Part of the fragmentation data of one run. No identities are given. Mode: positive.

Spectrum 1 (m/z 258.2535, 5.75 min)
<peaks>
[89.060,11]
[99.116,14]
[133.051,14]
[146.111,17]
[150.137,15]
[156.146,14]
[171.119,28]
[174.985,17]
[192.104,21]
[197.132,14]
[199.979,15]
[201.196,17]
[208.183,11]
[214.167,11]
[239.173,12]
[243.076,14]
[256.263,22]
[256.299,100]
</peaks>

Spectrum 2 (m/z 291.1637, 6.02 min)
<peaks>
[121.097,23]
[127.096,23]
[148.127,25]
[149.023,60]
[150.027,21]
[160.135,100]
[161.137,41]
[199.152,24]
[207.145,25]
[243.048,26]
[245.197,25]
[248.169,26]
[253.195,25]
[273.221,91]
[274.217,39]
[289.121,54]
[289.148,25]
[289.172,23]
</peaks>

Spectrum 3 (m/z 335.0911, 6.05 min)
<peaks>
[93.075,20]
[125.058,23]
[151.143,17]
[171.030,17]
[175.072,18]
[210.115,18]
[227.185,18]
[231.174,16]
[235.164,16]
[248.179,16]
[255.216,19]
[258.276,17]
[259.275,16]
[259.947,21]
[287.743,17]
[302.183,18]
[333.118,17]
[333.203,100]
</peaks>

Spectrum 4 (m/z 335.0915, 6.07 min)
<peaks>
[135.117,24]
[169.084,28]
[241.209,24]
[244.263,26]
[245.961,24]
[258.280,60]
[261.129,26]
[264.957,24]
[271.159,26]
[275.111,24]
[289.187,27]
[292.234,24]
[294.996,29]
[297.229,24]
[311.150,27]
[317.168,24]
[321.318,24]
[333.205,100]
</peaks>

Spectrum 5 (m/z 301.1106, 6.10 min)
<peaks>
[124.118,21]
[135.114,22]
[180.991,23]
[207.968,22]
[215.187,20]
[231.171,19]
[249.997,26]
[253.217,22]
[255.041,19]
[258.277,100]
[261.100,24]
[268.219,29]
[274.026,20]
[284.186,20]
[298.341,19]
[299.064,32]
[299.122,22]
[299.201,23]
</peaks>

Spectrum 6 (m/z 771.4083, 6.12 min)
<peaks>
[129.982,49]
[226.953,58]
[335.129,52]
[337.209,47]
[357.210,51]
[361.851,51]
[442.250,53]
[487.198,52]
[498.880,48]
[507.282,49]
[622.205,49]
[680.753,51]
[681.844,61]
[696.798,78]
[708.716,52]
[747.413,47]
[767.526,100]
[769.534,47]
</peaks>

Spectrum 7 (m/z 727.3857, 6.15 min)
<peaks>
[165.094,47]
[187.093,60]
[209.075,54]
[222.142,49]
[226.955,55]
[243.937,47]
[265.058,52]
[282.973,48]
[291.238,47]
[294.214,48]
[342.217,60]
[381.199,48]
[401.233,100]
[575.328,51]
[590.400,51]
[641.324,54]
[642.366,68]
[723.506,84]
</peaks>

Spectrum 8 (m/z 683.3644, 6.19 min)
<peaks>
[124.081,100]
[145.000,76]
[164.922,65]
[203.117,76]
[276.886,78]
[291.186,81]
[335.223,68]
[391.044,72]
[393.208,69]
[408.898,66]
[484.890,65]
[485.091,79]
[560.087,74]
[612.832,76]
[635.022,81]
[643.511,66]
[661.414,69]
[681.448,66]
</peaks>

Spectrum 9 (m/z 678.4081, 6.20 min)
<peaks>
[175.093,64]
[177.124,59]
[206.084,64]
[220.944,65]
[270.980,65]
[291.196,71]
[301.141,67]
[335.219,58]
[337.114,65]
[344.831,71]
[353.226,64]
[355.177,80]
[365.194,65]
[401.233,87]
[448.895,64]
[534.836,58]
[611.060,100]
[633.273,68]
</peaks>

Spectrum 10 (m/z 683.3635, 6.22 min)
<peaks>
[169.174,71]
[196.027,64]
[207.176,70]
[226.945,85]
[239.108,64]
[265.196,71]
[273.120,77]
[354.652,69]
[357.201,74]
[371.231,78]
[380.230,62]
[413.263,64]
[420.235,67]
[590.905,73]
[625.379,63]
[662.461,100]
[679.479,96]
[680.488,78]
</peaks>

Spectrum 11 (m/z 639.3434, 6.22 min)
<peaks>
[170.089,76]
[199.095,72]
[215.087,88]
[229.193,86]
[240.918,67]
[244.125,71]
[249.151,79]
[287.145,69]
[301.138,69]
[315.189,81]
[319.215,79]
[330.861,71]
[359.217,74]
[361.233,67]
[553.305,71]
[565.312,81]
[627.112,100]
[635.904,69]
</peaks>

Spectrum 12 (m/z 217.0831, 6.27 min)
<peaks>
[75.990,75]
[96.968,57]
[109.102,93]
[135.089,91]
[135.119,79]
[137.098,55]
[151.112,52]
[162.073,64]
[163.116,63]
[175.151,53]
[177.101,71]
[184.094,83]
[191.072,59]
[197.077,55]
[201.159,97]
[202.166,60]
[207.002,59]
[215.088,100]
</peaks>

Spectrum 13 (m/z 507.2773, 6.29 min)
<peaks>
[155.069,83]
[171.072,40]
[184.105,39]
[200.108,36]
[200.128,50]
[203.109,35]
[228.910,39]
[259.116,70]
[294.945,40]
[315.225,33]
[338.826,36]
[378.150,37]
[381.194,36]
[421.220,100]
[429.342,34]
[472.248,44]
[487.339,45]
[505.326,71]
</peaks>

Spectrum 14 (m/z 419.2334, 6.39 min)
<peaks>
[157.120,74]
[167.071,78]
[171.059,72]
[193.087,71]
[215.085,67]
[227.068,83]
[243.135,66]
[276.125,86]
[283.187,74]
[293.136,72]
[293.180,83]
[300.172,84]
[340.025,72]
[359.209,72]
[375.203,72]
[399.317,71]
[411.268,71]
[417.149,100]
</peaks>

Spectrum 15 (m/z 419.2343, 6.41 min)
<peaks>
[100.081,51]
[159.101,52]
[185.132,50]
[193.090,58]
[213.075,58]
[216.927,56]
[221.862,57]
[222.037,56]
[225.111,62]
[235.075,56]
[293.133,100]
[297.066,50]
[299.163,53]
[339.019,63]
[341.207,73]
[343.201,59]
[417.246,83]
[417.277,52]
</peaks>

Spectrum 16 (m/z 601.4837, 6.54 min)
<peaks>
[165.055,10]
[192.154,10]
[194.142,10]
[197.895,10]
[232.082,10]
[244.125,11]
[246.138,11]
[248.147,10]
[327.230,10]
[330.219,22]
[332.237,100]
[333.242,14]
[334.238,70]
[364.163,10]
[397.084,10]
[414.122,11]
[479.871,10]
[501.164,13]
</peaks>

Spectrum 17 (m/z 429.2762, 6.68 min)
<peaks>
[133.980,58]
[134.066,54]
[135.118,68]
[141.167,58]
[165.096,65]
[190.129,54]
[220.941,79]
[226.953,100]
[233.899,59]
[286.162,56]
[311.306,59]
[317.210,58]
[386.872,56]
[398.029,68]
[399.249,57]
[427.193,57]
[427.249,95]
[427.343,70]
</peaks>

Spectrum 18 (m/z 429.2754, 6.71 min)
<peaks>
[90.981,23]
[129.053,22]
[158.961,23]
[223.136,22]
[226.950,67]
[233.200,29]
[235.885,21]
[296.179,23]
[332.119,32]
[345.134,22]
[357.157,23]
[363.166,24]
[364.259,23]
[369.120,22]
[384.859,22]
[415.252,23]
[426.261,25]
[427.245,100]
</peaks>

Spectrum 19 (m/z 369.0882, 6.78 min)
<peaks>
[139.075,10]
[143.091,10]
[151.018,10]
[158.973,8]
[207.133,8]
[215.025,8]
[226.957,8]
[238.887,8]
[246.095,8]
[256.872,8]
[268.261,7]
[286.303,8]
[287.159,7]
[303.221,9]
[327.078,100]
[328.081,7]
[350.264,11]
[367.315,7]
</peaks>

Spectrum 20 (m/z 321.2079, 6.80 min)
<peaks>
[107.966,18]
[119.086,22]
[145.098,18]
[153.057,21]
[159.119,19]
[165.142,20]
[166.031,23]
[172.153,18]
[179.145,19]
[201.128,21]
[221.086,18]
[230.098,18]
[235.130,24]
[263.126,21]
[301.227,27]
[319.140,32]
[319.226,100]
[319.297,18]
</peaks>

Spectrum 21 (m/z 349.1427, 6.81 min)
<peaks>
[153.025,73]
[158.931,68]
[163.105,68]
[220.988,66]
[234.158,49]
[243.930,54]
[250.113,63]
[270.315,49]
[271.307,49]
[285.075,73]
[286.188,54]
[287.196,55]
[302.875,49]
[309.200,100]
[347.260,61]
</peaks>

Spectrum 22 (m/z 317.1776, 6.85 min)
<peaks>
[107.082,9]
[119.084,9]
[135.081,8]
[144.095,9]
[163.097,10]
[165.923,8]
[175.108,13]
[187.152,9]
[203.137,8]
[206.098,8]
[221.877,8]
[237.883,9]
[253.201,10]
[260.164,9]
[273.189,13]
[314.218,10]
[315.102,28]
[315.225,100]
</peaks>

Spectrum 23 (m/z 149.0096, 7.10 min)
<peaks>
[104.070,34]
[105.953,35]
[116.931,32]
[120.085,67]
[120.109,53]
[132.013,29]
[132.077,34]
[133.957,43]
[134.096,100]
[135.104,82]
[139.065,40]
</peaks>

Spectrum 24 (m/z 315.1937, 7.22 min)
<peaks>
[123.116,78]
[141.091,72]
[144.815,85]
[155.093,79]
[171.077,67]
[186.027,64]
[213.020,66]
[217.191,63]
[251.200,99]
[254.282,75]
[263.129,64]
[279.239,79]
[281.104,73]
[295.261,69]
[308.208,66]
[311.191,69]
[313.211,100]
[313.351,79]
</peaks>

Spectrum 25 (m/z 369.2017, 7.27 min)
<peaks>
[113.094,52]
[145.900,51]
[219.046,47]
[219.097,52]
[223.132,62]
[231.096,46]
[235.091,46]
[251.166,53]
[257.878,53]
[303.222,52]
[305.110,49]
[313.144,53]
[320.686,49]
[327.076,61]
[327.256,55]
[329.243,48]
[332.268,51]
[367.230,100]
</peaks>

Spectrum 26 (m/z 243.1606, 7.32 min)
<peaks>
[145.079,38]
[154.061,29]
[165.071,27]
[170.087,31]
[173.095,27]
[173.130,34]
[174.115,33]
[179.140,26]
[185.109,30]
[186.117,76]
[195.913,34]
[201.139,59]
[203.109,27]
[210.106,30]
[213.140,100]
[228.164,64]
[229.170,30]
[241.176,34]
</peaks>

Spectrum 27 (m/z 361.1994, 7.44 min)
<peaks>
[123.078,38]
[147.065,35]
[226.948,31]
[233.118,100]
[233.145,44]
[243.091,33]
[268.297,30]
[283.264,43]
[359.173,26]
[359.217,23]
</peaks>

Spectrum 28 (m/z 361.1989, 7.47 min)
<peaks>
[129.984,73]
[161.136,64]
[169.192,64]
[175.118,60]
[181.083,59]
[199.115,93]
[230.137,64]
[233.122,92]
[273.153,100]
[282.193,64]
[286.315,93]
[288.101,63]
[289.135,60]
[299.194,61]
[320.237,59]
[340.759,75]
[359.123,60]
[359.224,85]
</peaks>

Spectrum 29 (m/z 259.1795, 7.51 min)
<peaks>
[119.087,33]
[121.101,24]
[123.117,40]
[133.101,41]
[135.082,47]
[137.100,39]
[147.116,20]
[159.115,31]
[161.131,29]
[175.148,100]
[177.162,47]
[185.135,31]
[199.149,26]
[201.164,31]
[203.143,38]
[215.176,29]
[241.119,23]
[257.100,59]
</peaks>

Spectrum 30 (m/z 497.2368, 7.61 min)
<peaks>
[158.132,16]
[174.031,17]
[177.013,15]
[226.953,43]
[233.076,33]
[275.128,65]
[298.155,18]
[309.120,15]
[324.242,16]
[343.922,15]
[366.144,73]
[384.159,23]
[385.166,34]
[440.216,100]
[441.224,86]
[494.560,63]
[495.291,17]
[495.564,19]
</peaks>

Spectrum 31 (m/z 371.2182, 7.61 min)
<peaks>
[105.035,44]
[247.865,50]
[255.242,45]
[265.132,65]
[268.268,49]
[288.909,100]
[294.172,44]
[303.246,54]
[325.210,51]
[326.359,51]
[330.952,49]
[368.220,56]
[371.213,48]
</peaks>

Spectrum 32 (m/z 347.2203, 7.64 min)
<peaks>
[137.059,51]
[171.116,63]
[174.977,58]
[177.061,71]
[194.086,53]
[242.927,47]
[262.014,51]
[273.097,48]
[285.139,55]
[286.304,95]
[286.913,53]
[305.245,60]
[331.144,60]
[331.271,51]
[344.369,51]
[345.068,51]
[345.173,100]
[345.238,76]
</peaks>

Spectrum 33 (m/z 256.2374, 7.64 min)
<peaks>
[116.104,85]
[121.097,87]
[135.082,98]
[149.134,81]
[158.154,75]
[159.127,87]
[170.196,100]
[173.132,100]
[217.107,94]
[225.141,94]
[234.112,90]
[254.140,77]
</peaks>

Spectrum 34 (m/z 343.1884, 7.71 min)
<peaks>
[127.040,66]
[156.138,65]
[157.067,71]
[164.978,61]
[175.114,52]
[239.825,65]
[259.115,51]
[267.127,52]
[278.733,60]
[283.286,55]
[305.171,56]
[311.749,58]
[312.263,59]
[317.918,59]
[329.216,62]
[340.681,59]
[341.210,71]
[341.262,100]
</peaks>

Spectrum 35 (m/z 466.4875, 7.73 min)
<peaks>
[121.064,49]
[122.102,46]
[171.976,57]
[177.092,50]
[181.114,63]
[225.060,48]
[236.928,49]
[263.931,46]
[356.916,50]
[385.171,47]
[400.981,50]
[409.216,66]
[420.240,51]
[422.151,61]
[433.272,50]
[463.267,100]
[463.775,99]
[464.795,47]
</peaks>

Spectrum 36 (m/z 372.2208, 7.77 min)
<peaks>
[131.091,79]
[158.002,69]
[173.132,69]
[177.167,84]
[179.090,72]
[189.981,64]
[196.130,84]
[249.151,65]
[257.137,69]
[269.724,100]
[287.126,78]
[292.261,78]
[313.031,78]
[331.072,65]
[334.001,76]
[353.301,76]
[369.286,76]
[370.235,67]
</peaks>

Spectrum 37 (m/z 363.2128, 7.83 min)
<peaks>
[94.070,13]
[108.090,11]
[137.134,11]
[158.964,14]
[208.143,11]
[220.149,15]
[223.133,13]
[226.951,41]
[247.169,13]
[263.169,11]
[273.146,19]
[275.160,100]
[276.169,13]
[286.312,12]
[311.763,12]
[345.240,17]
[346.245,23]
[361.235,11]
</peaks>

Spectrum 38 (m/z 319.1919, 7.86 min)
<peaks>
[105.076,35]
[109.106,47]
[151.102,59]
[177.140,35]
[187.144,40]
[193.118,36]
[202.893,38]
[227.116,35]
[233.981,38]
[240.140,38]
[252.866,38]
[263.239,36]
[277.214,35]
[278.040,37]
[288.905,41]
[317.125,35]
[317.166,57]
[317.206,100]
</peaks>

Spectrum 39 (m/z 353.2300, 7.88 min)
<peaks>
[154.969,67]
[166.093,89]
[169.097,57]
[172.018,65]
[173.134,55]
[187.068,68]
[217.113,65]
[227.131,73]
[249.145,59]
[287.993,72]
[288.918,92]
[298.898,71]
[313.290,100]
[319.675,59]
[331.305,68]
[335.129,57]
[351.180,60]
[351.262,59]
</peaks>

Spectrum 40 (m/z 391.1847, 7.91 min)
<peaks>
[141.160,53]
[149.027,97]
[149.119,72]
[158.964,47]
[162.976,58]
[167.033,52]
[237.140,46]
[260.129,46]
[261.132,53]
[313.182,100]
[321.242,49]
[324.152,52]
[327.194,56]
[372.226,53]
[373.320,45]
[388.271,45]
[389.176,57]
[389.267,83]
</peaks>

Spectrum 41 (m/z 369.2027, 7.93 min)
<peaks>
[173.100,15]
[203.099,11]
[229.122,28]
[257.996,11]
[263.943,14]
[268.261,16]
[285.180,28]
[288.986,11]
[295.077,13]
[301.211,12]
[313.180,100]
[314.184,25]
[321.245,13]
[322.111,11]
[340.223,11]
[349.272,12]
[357.868,11]
[367.225,11]
</peaks>

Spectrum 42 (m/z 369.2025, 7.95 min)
<peaks>
[131.155,31]
[144.078,34]
[181.119,29]
[201.054,50]
[202.185,35]
[213.096,32]
[225.006,31]
[228.994,31]
[248.956,29]
[272.969,30]
[283.267,35]
[290.195,35]
[291.193,39]
[312.151,40]
[313.177,100]
[314.192,39]
[324.338,37]
[367.235,78]
</peaks>

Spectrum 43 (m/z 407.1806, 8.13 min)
<peaks>
[121.102,63]
[136.016,65]
[172.094,80]
[191.031,65]
[211.048,69]
[223.130,57]
[230.887,49]
[234.152,52]
[268.970,57]
[300.173,55]
[305.244,100]
[316.141,51]
[337.142,65]
[344.869,60]
[358.863,71]
[392.326,51]
[405.172,92]
[405.209,57]
</peaks>

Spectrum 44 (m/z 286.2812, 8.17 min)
<peaks>
[101.095,48]
[120.090,45]
[121.104,59]
[136.089,45]
[139.115,55]
[159.029,44]
[161.139,39]
[175.035,52]
[201.093,56]
[209.071,42]
[210.117,40]
[215.059,45]
[220.929,58]
[237.170,58]
[284.196,58]
[284.292,77]
[284.332,100]
[286.279,46]
</peaks>

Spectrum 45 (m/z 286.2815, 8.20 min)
<peaks>
[96.092,43]
[103.078,49]
[109.102,46]
[116.108,47]
[146.116,43]
[160.117,42]
[171.119,59]
[178.994,39]
[214.167,44]
[220.938,40]
[240.911,44]
[245.855,42]
[249.186,40]
[268.261,42]
[284.139,44]
[284.250,42]
[284.300,100]
[284.329,58]
</peaks>

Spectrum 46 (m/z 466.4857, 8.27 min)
<peaks>
[151.075,96]
[173.077,79]
[203.109,96]
[216.975,67]
[236.200,77]
[242.280,94]
[257.029,75]
[283.040,94]
[327.850,85]
[332.941,88]
[334.092,71]
[376.291,75]
[418.232,69]
[428.197,75]
[463.291,75]
[463.773,100]
[464.242,73]
[464.310,90]
</peaks>

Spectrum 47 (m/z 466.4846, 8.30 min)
<peaks>
[158.967,47]
[199.001,50]
[226.946,48]
[242.277,44]
[250.155,46]
[265.962,43]
[270.120,45]
[283.167,43]
[305.198,43]
[323.205,50]
[376.856,67]
[394.142,50]
[425.193,44]
[444.141,48]
[463.300,100]
[463.335,71]
[463.780,74]
[464.302,72]
</peaks>

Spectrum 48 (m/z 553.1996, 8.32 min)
<peaks>
[139.036,27]
[270.971,29]
[281.900,40]
[352.140,31]
[408.284,30]
[413.185,32]
[419.186,38]
[420.193,29]
[429.199,29]
[446.252,41]
[513.506,34]
[515.307,31]
[543.359,29]
[550.358,29]
[550.825,29]
[551.222,32]
[551.365,100]
[551.479,31]
</peaks>

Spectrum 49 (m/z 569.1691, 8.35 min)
<peaks>
[208.208,32]
[226.214,24]
[226.951,31]
[236.204,21]
[239.198,22]
[254.248,20]
[257.205,20]
[264.273,45]
[270.065,23]
[315.187,20]
[349.236,24]
[362.930,31]
[430.913,20]
[487.292,22]
[548.536,98]
[549.536,100]
[550.548,30]
[566.304,21]
</peaks>

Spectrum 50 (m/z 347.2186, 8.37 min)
<peaks>
[105.080,20]
[113.063,18]
[131.085,18]
[135.006,17]
[141.071,17]
[143.071,20]
[149.093,17]
[182.102,18]
[189.166,71]
[225.154,20]
[231.138,19]
[299.250,18]
[303.238,35]
[329.272,23]
[331.265,19]
[345.185,17]
[345.238,100]
[345.278,23]
</peaks>

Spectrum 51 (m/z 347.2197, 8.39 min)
<peaks>
[97.066,14]
[117.069,23]
[127.081,12]
[131.083,13]
[187.150,20]
[189.162,14]
[203.075,12]
[205.160,11]
[235.171,13]
[245.157,12]
[279.745,12]
[279.895,12]
[283.214,12]
[301.855,15]
[305.253,13]
[313.877,14]
[345.145,18]
[345.237,100]
</peaks>

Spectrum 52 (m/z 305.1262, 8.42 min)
<peaks>
[105.070,54]
[107.966,52]
[111.042,49]
[117.073,49]
[121.098,54]
[135.121,70]
[140.962,56]
[148.123,74]
[177.125,62]
[182.158,58]
[205.161,100]
[209.158,51]
[223.178,64]
[236.167,58]
[251.195,51]
[265.875,52]
[289.241,54]
[303.157,58]
</peaks>

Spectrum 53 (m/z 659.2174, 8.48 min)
<peaks>
[133.105,52]
[139.125,41]
[158.972,50]
[251.160,58]
[263.143,54]
[287.062,43]
[295.308,40]
[303.146,44]
[308.904,53]
[363.296,40]
[391.176,45]
[391.235,41]
[436.311,44]
[456.799,56]
[505.832,51]
[588.540,84]
[638.304,43]
[657.377,100]
</peaks>

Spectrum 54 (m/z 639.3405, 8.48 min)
<peaks>
[181.026,9]
[288.923,11]
[297.120,9]
[313.114,8]
[337.024,38]
[381.187,8]
[393.086,21]
[394.089,14]
[407.227,10]
[410.858,8]
[469.116,10]
[525.179,30]
[526.183,14]
[581.234,22]
[582.239,13]
[607.408,9]
[624.601,10]
[637.304,100]
</peaks>

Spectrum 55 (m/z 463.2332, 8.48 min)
<peaks>
[135.003,90]
[158.965,83]
[177.112,100]
[187.109,63]
[205.120,63]
[243.036,59]
[270.326,61]
[310.972,71]
[321.204,63]
[327.926,98]
[363.926,64]
[393.205,66]
[430.251,78]
[432.280,76]
[447.279,76]
[449.289,71]
[451.240,66]
[461.170,66]
</peaks>

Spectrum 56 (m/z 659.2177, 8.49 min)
<peaks>
[158.961,45]
[172.123,51]
[189.022,49]
[221.116,56]
[226.952,100]
[324.078,46]
[366.904,51]
[391.156,53]
[399.227,52]
[451.231,46]
[463.077,45]
[485.277,46]
[526.188,45]
[589.540,68]
[638.298,97]
[639.308,82]
[656.767,54]
[657.383,84]
</peaks>

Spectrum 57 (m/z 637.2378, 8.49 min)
<peaks>
[226.949,10]
[239.044,15]
[243.080,10]
[295.108,18]
[337.024,85]
[338.026,19]
[393.089,77]
[394.089,10]
[411.100,11]
[430.913,9]
[449.147,10]
[469.114,18]
[470.123,11]
[525.181,12]
[526.182,21]
[581.248,100]
[582.244,21]
[583.241,10]
</peaks>

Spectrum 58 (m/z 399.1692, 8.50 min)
<peaks>
[76.060,54]
[127.892,37]
[147.115,45]
[173.098,34]
[177.125,34]
[196.898,41]
[210.083,34]
[251.015,43]
[286.163,41]
[319.231,37]
[321.036,38]
[333.169,41]
[343.230,34]
[365.150,47]
[380.131,42]
[397.232,36]
[397.260,100]
[397.308,43]
</peaks>

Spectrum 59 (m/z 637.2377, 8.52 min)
<peaks>
[147.119,29]
[151.022,13]
[163.015,17]
[190.168,15]
[227.050,17]
[239.045,24]
[260.995,15]
[295.104,15]
[337.026,100]
[393.086,78]
[394.089,13]
[430.915,12]
[469.117,25]
[525.184,41]
[526.186,23]
[581.237,82]
[582.246,39]
[583.249,14]
</peaks>

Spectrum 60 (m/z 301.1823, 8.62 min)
<peaks>
[130.071,51]
[151.149,53]
[162.976,58]
[183.140,60]
[193.124,49]
[196.156,58]
[196.982,60]
[246.311,52]
[267.152,52]
[281.252,67]
[281.282,63]
[282.288,100]
[283.181,60]
[285.177,53]
[298.810,70]
[299.120,52]
[299.184,59]
[299.354,56]
</peaks>

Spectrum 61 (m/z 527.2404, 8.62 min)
<peaks>
[166.091,10]
[226.952,8]
[243.161,10]
[308.898,8]
[326.897,8]
[355.164,8]
[361.114,13]
[383.145,14]
[423.217,11]
[437.309,11]
[439.210,100]
[440.211,24]
[446.854,8]
[464.273,8]
[480.286,51]
[481.284,17]
[496.331,8]
[525.289,23]
</peaks>

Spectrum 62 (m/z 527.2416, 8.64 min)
<peaks>
[175.073,6]
[231.064,6]
[259.125,5]
[366.132,5]
[383.145,10]
[395.229,5]
[406.209,4]
[423.216,4]
[439.209,100]
[440.211,40]
[441.216,24]
[471.240,7]
[480.285,45]
[481.286,22]
[482.299,7]
[483.293,5]
[524.610,4]
[525.285,18]
</peaks>

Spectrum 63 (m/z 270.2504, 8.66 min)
<peaks>
[46.927,84]
[135.003,73]
[136.006,76]
[142.122,78]
[147.890,76]
[158.954,65]
[161.013,100]
[161.132,84]
[184.889,73]
[191.182,89]
[199.869,82]
[224.130,85]
[256.984,71]
[257.169,67]
[263.162,67]
[268.213,65]
</peaks>

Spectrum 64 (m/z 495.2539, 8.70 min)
<peaks>
[135.105,36]
[158.957,39]
[220.936,43]
[259.127,39]
[288.919,57]
[295.092,42]
[327.120,37]
[350.168,36]
[352.174,36]
[367.229,43]
[369.177,37]
[383.145,39]
[397.265,40]
[407.221,100]
[415.125,39]
[492.344,38]
[492.553,39]
[495.257,75]
</peaks>

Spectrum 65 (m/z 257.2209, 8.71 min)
<peaks>
[117.091,61]
[123.114,56]
[123.130,56]
[139.116,90]
[145.123,90]
[164.152,71]
[176.995,56]
[185.122,56]
[187.060,100]
[187.168,84]
[189.173,60]
[190.168,56]
[201.192,56]
[203.101,60]
[206.133,69]
[212.125,53]
[212.145,54]
[238.223,85]
</peaks>

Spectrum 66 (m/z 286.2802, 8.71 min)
<peaks>
[124.075,49]
[133.105,47]
[159.135,41]
[189.121,32]
[215.182,35]
[220.936,46]
[244.264,33]
[257.163,45]
[268.295,41]
[269.304,35]
[276.725,48]
[284.295,100]
[284.331,61]
</peaks>

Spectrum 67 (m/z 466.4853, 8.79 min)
<peaks>
[165.909,62]
[226.952,100]
[242.277,52]
[258.147,58]
[266.973,57]
[270.313,46]
[335.874,70]
[383.176,46]
[425.320,49]
[431.416,65]
[433.291,62]
[447.313,56]
[463.285,89]
[463.348,62]
[463.783,48]
[464.774,70]
</peaks>

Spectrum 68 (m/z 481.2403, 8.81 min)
<peaks>
[149.030,8]
[201.053,9]
[265.961,12]
[268.158,10]
[272.135,19]
[273.148,89]
[274.150,22]
[363.166,20]
[391.191,10]
[392.187,9]
[406.212,100]
[407.211,52]
[408.223,26]
[424.218,22]
[425.227,14]
[461.268,9]
[464.484,14]
[479.155,10]
</peaks>

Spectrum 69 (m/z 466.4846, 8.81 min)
<peaks>
[109.023,44]
[135.082,40]
[156.149,37]
[241.151,39]
[324.831,37]
[369.196,40]
[375.096,41]
[389.261,38]
[422.807,36]
[430.333,41]
[440.833,41]
[443.147,39]
[449.838,59]
[459.219,40]
[463.277,100]
[463.786,76]
[464.277,50]
[464.309,94]
</peaks>

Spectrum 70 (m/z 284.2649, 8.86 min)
<peaks>
[69.918,81]
[86.886,81]
[102.090,62]
[129.067,98]
[143.964,97]
[151.102,97]
[169.102,88]
[177.109,100]
[187.142,69]
[200.204,69]
[201.168,86]
[203.175,76]
[204.980,81]
[214.770,69]
[219.061,64]
[266.180,72]
[272.073,76]
[281.699,83]
</peaks>

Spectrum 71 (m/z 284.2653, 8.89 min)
<peaks>
[116.113,74]
[133.102,71]
[135.119,67]
[137.129,76]
[149.129,57]
[153.120,67]
[169.035,59]
[175.977,83]
[186.187,59]
[189.088,81]
[201.167,71]
[216.919,71]
[228.234,59]
[242.069,70]
[243.213,79]
[267.152,69]
[280.085,66]
[282.279,100]
</peaks>

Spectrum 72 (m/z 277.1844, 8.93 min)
<peaks>
[119.089,39]
[156.894,42]
[166.158,49]
[181.166,40]
[183.102,53]
[188.072,40]
[190.089,44]
[203.189,53]
[220.937,40]
[224.778,40]
[236.048,38]
[238.058,43]
[254.065,45]
[259.111,42]
[274.700,41]
[275.112,100]
[275.148,37]
[277.181,46]
</peaks>

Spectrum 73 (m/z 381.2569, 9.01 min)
<peaks>
[109.105,53]
[123.114,43]
[158.965,51]
[179.085,42]
[195.123,40]
[214.243,41]
[216.082,39]
[217.192,48]
[245.157,100]
[276.043,63]
[305.243,40]
[328.161,48]
[339.176,43]
[340.184,45]
[341.172,48]
[358.205,39]
[378.291,58]
[379.317,52]
</peaks>

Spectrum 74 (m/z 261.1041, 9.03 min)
<peaks>
[119.084,34]
[123.077,43]
[161.129,50]
[175.123,34]
[190.041,39]
[192.889,34]
[199.124,48]
[200.137,39]
[208.138,89]
[210.132,37]
[217.150,100]
[217.254,34]
[226.155,37]
[229.130,43]
[229.172,37]
[230.162,42]
[258.278,40]
[259.286,37]
</peaks>

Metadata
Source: Cyanobacteria
Instrument: maXis
Preparation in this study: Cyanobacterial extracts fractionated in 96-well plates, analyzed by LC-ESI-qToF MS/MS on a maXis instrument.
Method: LC-ESI-qToF MS/MS, maXis
Study: Cyanobacteria
Repository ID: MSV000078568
